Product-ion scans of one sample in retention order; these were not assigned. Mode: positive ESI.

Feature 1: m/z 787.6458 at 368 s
peak_mz = np.array([729.5941,184.0734,727.5818,668.4849,728.4879,728.4654,550.3207,551.3379])
h = np.array([100,37,32,5,4,4,4,3])

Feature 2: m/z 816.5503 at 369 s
peak_mz = np.array([807.5695,808.5734,806.5721,184.0725,809.5840,758.5717,185.0782])
h = np.array([100,87,46,40,32,13,4])

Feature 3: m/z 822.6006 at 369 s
peak_mz = np.array([822.5924,764.5580,184.0736])
h = np.array([100,32,18])

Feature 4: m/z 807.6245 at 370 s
peak_mz = np.array([184.0738,185.0764,804.9867,125.0007,184.9636,86.0982,497.3432,496.3385,184.8508])
h = np.array([100,38,23,11,7,4,4,4,4])

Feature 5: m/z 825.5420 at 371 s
peak_mz = np.array([825.5406,478.3326,550.3286,697.4246,623.5063,767.5702,806.5692,785.4420,184.0726,367.1921,419.2521,808.5691,712.2842,767.6033,661.4210,806.5989,772.5153,697.4584,550.2664,479.3333,518.2787,640.2682,807.5397,807.5673,766.4912,766.5485,569.3085,809.5828,624.5138,551.3217,785.4901,822.9006,185.0811,661.4496])
h = np.array([100,15,14,5,5,4,4,3,3,2,2,1,1,1,1,1,1,1,1,1,1,1,1,1,1,1,1,1,1,1,1,1,1,1])

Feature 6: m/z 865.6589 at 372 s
peak_mz = np.array([807.5702,184.0742,806.5692])
h = np.array([100,11,10])

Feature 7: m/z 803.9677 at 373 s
peak_mz = np.array([783.5706,782.5669,184.0733,784.5739,621.4830,745.4763,185.0758])
h = np.array([100,90,58,29,19,18,6])

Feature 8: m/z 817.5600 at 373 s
peak_mz = np.array([759.5696,184.0727,806.5662,758.5674])
h = np.array([100,21,10,8])

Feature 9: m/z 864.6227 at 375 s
peak_mz = np.array([806.5664,864.6182,184.0730])
h = np.array([100,20,11])

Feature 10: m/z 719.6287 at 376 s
peak_mz = np.array([184.0737,185.0762,186.0776,701.5849])
h = np.array([100,32,13,3])

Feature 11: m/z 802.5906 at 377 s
peak_mz = np.array([802.5875,184.0741,782.5750,502.3238,526.3349,599.5304,600.5156,124.9988,219.1770,758.5598,478.3427,758.6115,220.1771,184.9644,782.6122,758.5837,86.0993,478.3197,166.0615,496.3499])
h = np.array([100,27,23,3,3,3,2,2,2,1,1,1,1,1,1,1,1,1,1,1])

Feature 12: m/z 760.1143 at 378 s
peak_mz = np.array([184.0735,185.0762,125.0005,186.0778,757.1374,86.0977,758.1415])
h = np.array([100,36,9,8,5,4,3])

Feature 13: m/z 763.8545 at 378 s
peak_mz = np.array([623.5003,579.5330,184.0737,186.0793,185.0766,187.0792,188.0833,761.1033])
h = np.array([100,91,56,34,31,12,8,3])

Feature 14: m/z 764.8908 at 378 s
peak_mz = np.array([579.5341,623.5021,624.5035,580.5394])
h = np.array([100,74,5,4])

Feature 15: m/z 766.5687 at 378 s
peak_mz = np.array([758.5695,766.5694,184.0734,625.5109,581.5362])
h = np.array([100,79,29,17,16])

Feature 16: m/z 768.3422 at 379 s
peak_mz = np.array([759.5714,760.5739,758.5693,184.0734,579.5337,761.5788,185.0762])
h = np.array([100,64,58,33,18,7,6])

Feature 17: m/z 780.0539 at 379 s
peak_mz = np.array([759.5699,184.0731,758.5646,721.4733,760.5672,597.4843,575.4996,185.0766,780.0452,146.9819])
h = np.array([100,74,70,60,56,36,10,9,5,4])

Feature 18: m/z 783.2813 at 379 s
peak_mz = np.array([184.0734,185.0761,781.0554,124.9997])
h = np.array([100,28,10,5])

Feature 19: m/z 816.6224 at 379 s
peak_mz = np.array([758.5679,184.0737,816.6187])
h = np.array([100,16,15])

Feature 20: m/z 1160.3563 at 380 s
peak_mz = np.array([780.5576,758.5660,782.5771,804.5424,781.5543,759.5781,184.0732,804.5743,805.5605,721.4755,745.4432,768.5885,760.5839,781.5826,783.5637,745.4860])
h = np.array([100,62,34,31,20,14,13,12,9,8,5,4,4,4,4,4])

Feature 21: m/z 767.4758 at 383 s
peak_mz = np.array([758.5684,759.5717,184.0738])
h = np.array([100,81,30])

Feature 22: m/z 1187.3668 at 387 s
peak_mz = np.array([806.5693,784.5837,1187.3585,808.5855,807.5695,785.5853,184.0742,809.5847,758.5617,782.5596,747.4912,830.5663,780.5441,781.5623,746.5593,831.5580,623.4928])
h = np.array([100,92,34,22,21,18,10,10,10,8,8,7,6,5,3,3,3])

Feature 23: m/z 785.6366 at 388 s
peak_mz = np.array([184.0732,185.0756,783.0720,125.0001,184.9630,86.0977,523.3539,184.8505,602.5213])
h = np.array([100,40,21,10,7,4,4,4,3])

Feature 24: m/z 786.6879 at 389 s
peak_mz = np.array([184.0735,185.0762,186.0778,784.0707,125.0000])
h = np.array([100,54,28,15,7])

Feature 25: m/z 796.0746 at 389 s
peak_mz = np.array([184.0731,784.5823,785.5836,579.5297,580.5376,623.5015,790.5823,747.4885,796.0737,748.4939,624.4958,779.5666])
h = np.array([100,77,64,36,21,12,10,10,9,8,6,3])

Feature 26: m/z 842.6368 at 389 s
peak_mz = np.array([784.5814,842.6329,184.0736])
h = np.array([100,15,13])

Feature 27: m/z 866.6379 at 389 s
peak_mz = np.array([808.5843,866.6284,184.0729])
h = np.array([100,18,12])

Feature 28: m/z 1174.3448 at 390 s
peak_mz = np.array([784.5811,806.5662,758.5649,780.5477,1174.3489,746.5648,785.5804,184.0719,772.5917,807.5563,786.6153,759.5688,747.4885])
h = np.array([100,61,30,27,24,18,12,10,9,9,4,3,3])

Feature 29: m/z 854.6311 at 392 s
peak_mz = np.array([796.5828,854.6268,184.0733])
h = np.array([100,30,12])

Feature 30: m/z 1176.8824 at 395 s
peak_mz = np.array([784.5839,785.5839,767.5725,766.5731,184.0730,768.5807,788.5590,773.5868,796.5776,786.5819,772.5967,810.5942,808.5668,753.5858,742.5598,792.5938,758.5600,794.5615,731.6163,758.5872,806.5759,811.5970,780.5432,786.6171,793.6052,754.5938,796.6152])
h = np.array([100,55,25,18,16,12,11,9,8,7,7,7,6,5,5,5,5,5,5,4,4,4,3,3,3,3,3])

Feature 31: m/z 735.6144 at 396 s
peak_mz = np.array([184.0738,185.0764,733.2124,124.9997])
h = np.array([100,28,6,4])

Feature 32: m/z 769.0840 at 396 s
peak_mz = np.array([184.0730,185.0767,186.0791,753.5918,734.5724,735.5638,124.9999,736.5742,579.5280])
h = np.array([100,15,7,7,6,6,4,3,3])

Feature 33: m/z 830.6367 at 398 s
peak_mz = np.array([772.5839,184.0733])
h = np.array([100,13])

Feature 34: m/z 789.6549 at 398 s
peak_mz = np.array([731.6010,184.0735,730.4837,772.5787,606.4908,784.5792])
h = np.array([100,48,35,7,7,6])

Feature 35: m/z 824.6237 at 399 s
peak_mz = np.array([766.5735,184.0743])
h = np.array([100,24])

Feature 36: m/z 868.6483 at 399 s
peak_mz = np.array([810.5992,868.6408,184.0739,769.5911])
h = np.array([100,20,11,3])

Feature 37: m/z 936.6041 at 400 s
peak_mz = np.array([742.5739,936.5984,184.0738])
h = np.array([100,28,11])

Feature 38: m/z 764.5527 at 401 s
peak_mz = np.array([579.5327,705.4757,184.0730,185.0767,186.0781])
h = np.array([100,25,21,9,9])

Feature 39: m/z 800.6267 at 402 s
peak_mz = np.array([742.5717,184.0739,185.0768])
h = np.array([100,41,5])

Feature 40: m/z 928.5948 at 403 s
peak_mz = np.array([734.5676,928.5967,184.0739,760.5914])
h = np.array([100,29,13,9])

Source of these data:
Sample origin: Homo sapiens
Time: baseline before first ECT
Method: QTOF positive mode
Clinical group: treatment-resistant depression
Treatment: electroconvulsive therapy
Material: blood plasma
Project: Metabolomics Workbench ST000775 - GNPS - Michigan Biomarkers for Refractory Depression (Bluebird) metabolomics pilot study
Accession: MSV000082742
